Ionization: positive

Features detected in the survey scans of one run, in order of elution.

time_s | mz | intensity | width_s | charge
903 | 1272.527 | 6.2e1 | 8 | -
903 | 1240.883 | 5.0e1 | 4 | -
903 | 735.262 | 1.0e2 | 10 | -
903 | 600.430 | 9.4e1 | 5 | -
903 | 720.272 | 9.2e1 | 10 | -
903 | 796.537 | 8.8e1 | 10 | -
903 | 641.282 | 8.8e1 | 10 | -
903 | 117.964 | 5.2e1 | 5 | -
903 | 723.288 | 4.8e1 | 8 | -
904 | 715.266 | 1.2e2 | 10 | 1
904 | 1289.529 | 9.2e1 | 9 | -
904 | 743.263 | 7.1e1 | 4 | -
904 | 101.507 | 6.3e1 | 38 | -
904 | 731.264 | 6.1e1 | 3 | -
904 | 707.274 | 5.8e1 | 7 | -
904 | 613.478 | 5.5e1 | 3 | -
904 | 970.617 | 4.4e1 | 5 | -
904 | 744.293 | 4.2e1 | 4 | -
904 | 680.197 | 4.1e1 | 4 | -
904 | 751.266 | 3.9e1 | 9 | -
904 | 739.277 | 3.9e1 | 4 | -
904 | 1307.550 | 8.0e1 | 4 | -
904 | 1383.776 | 5.7e1 | 5 | -
904 | 501.359 | 4.2e1 | 5 | -
905 | 112.017 | 1.6e2 | 12 | -
905 | 620.008 | 1.1e2 | 6 | -
905 | 681.251 | 9.5e1 | 2 | -
905 | 665.274 | 9.4e1 | 4 | 1
905 | 626.469 | 6.7e1 | 5 | -
905 | 101.010 | 5.4e1 | 39 | -
905 | 621.660 | 4.8e1 | 10 | -
905 | 111.521 | 4.3e1 | 14 | -
905 | 113.016 | 3.7e1 | 5 | -
905 | 143.961 | 7.2e1 | 37 | -
905 | 797.533 | 6.6e1 | 6 | -
905 | 661.254 | 4.9e1 | 8 | -
905 | 728.185 | 3.7e1 | 6 | -
906 | 609.454 | 3.9e1 | 4 | -
906 | 622.682 | 1.0e2 | 11 | -
907 | 991.552 | 1.3e2 | 13 | 1
907 | 425.376 | 6.1e1 | 12 | -
907 | 496.243 | 5.3e1 | 10 | 2
907 | 145.957 | 4.6e1 | 14 | -
907 | 565.432 | 3.7e1 | 4 | -
907 | 794.529 | 1.5e2 | 6 | 1
907 | 799.465 | 1.5e2 | 6 | -
907 | 401.201 | 9.3e1 | 7 | 2
907 | 117.961 | 7.7e1 | 14 | -
907 | 970.622 | 7.7e1 | 6 | 1
907 | 385.342 | 4.5e1 | 6 | -
907 | 740.515 | 4.4e1 | 4 | -
907 | 402.197 | 4.4e1 | 8 | -
907 | 497.244 | 3.7e1 | 6 | -
908 | 727.483 | 1.7e2 | 8 | 1
908 | 313.273 | 1.3e2 | 6 | -
908 | 115.966 | 1.2e2 | 37 | -
908 | 808.561 | 9.5e1 | 5 | -
908 | 719.407 | 9.1e1 | 3 | 1
908 | 729.468 | 7.9e1 | 5 | 1
908 | 758.569 | 6.2e1 | 14 | -
908 | 748.479 | 5.8e1 | 7 | -
908 | 539.374 | 5.4e1 | 5 | -
908 | 533.347 | 4.2e1 | 8 | -
908 | 339.282 | 4.1e1 | 3 | -
908 | 709.474 | 7.7e1 | 9 | -
908 | 273.257 | 6.4e1 | 5 | -
908 | 488.223 | 4.1e1 | 4 | -
908 | 517.357 | 4.0e1 | 4 | -
908 | 139.989 | 3.8e1 | 30 | -
909 | 781.518 | 1.2e2 | 7 | -
909 | 756.552 | 6.8e1 | 2 | -
909 | 397.165 | 6.1e1 | 4 | -
909 | 732.560 | 5.2e1 | 4 | -
909 | 691.463 | 4.6e1 | 4 | -
909 | 480.306 | 4.5e1 | 10 | -
909 | 716.540 | 4.4e1 | 5 | -
909 | 729.454 | 8.7e1 | 10 | -
909 | 765.481 | 8.1e1 | 8 | -
909 | 713.364 | 7.3e1 | 5 | -
909 | 229.143 | 5.6e1 | 6 | -
909 | 743.473 | 5.2e1 | 7 | -
909 | 919.509 | 4.8e1 | 9 | -
909 | 399.172 | 4.6e1 | 6 | -
909 | 269.176 | 4.0e1 | 9 | -
909 | 819.450 | 3.7e1 | 5 | -
910 | 472.253 | 1.4e2 | 11 | -
910 | 685.277 | 1.3e2 | 7 | -
910 | 262.250 | 6.4e1 | 8 | -
910 | 503.365 | 5.0e1 | 7 | -
910 | 726.506 | 4.0e1 | 5 | -
911 | 688.299 | 1.1e2 | 4 | -
911 | 824.558 | 9.7e1 | 9 | 1
911 | 790.500 | 8.4e1 | 14 | -
911 | 263.243 | 7.2e1 | 10 | -
911 | 731.466 | 6.4e1 | 12 | -
911 | 636.430 | 5.9e1 | 9 | -
911 | 737.483 | 5.3e1 | 14 | -
911 | 840.538 | 4.8e1 | 8 | 1
911 | 585.226 | 4.5e1 | 6 | -
911 | 506.196 | 4.4e1 | 5 | -
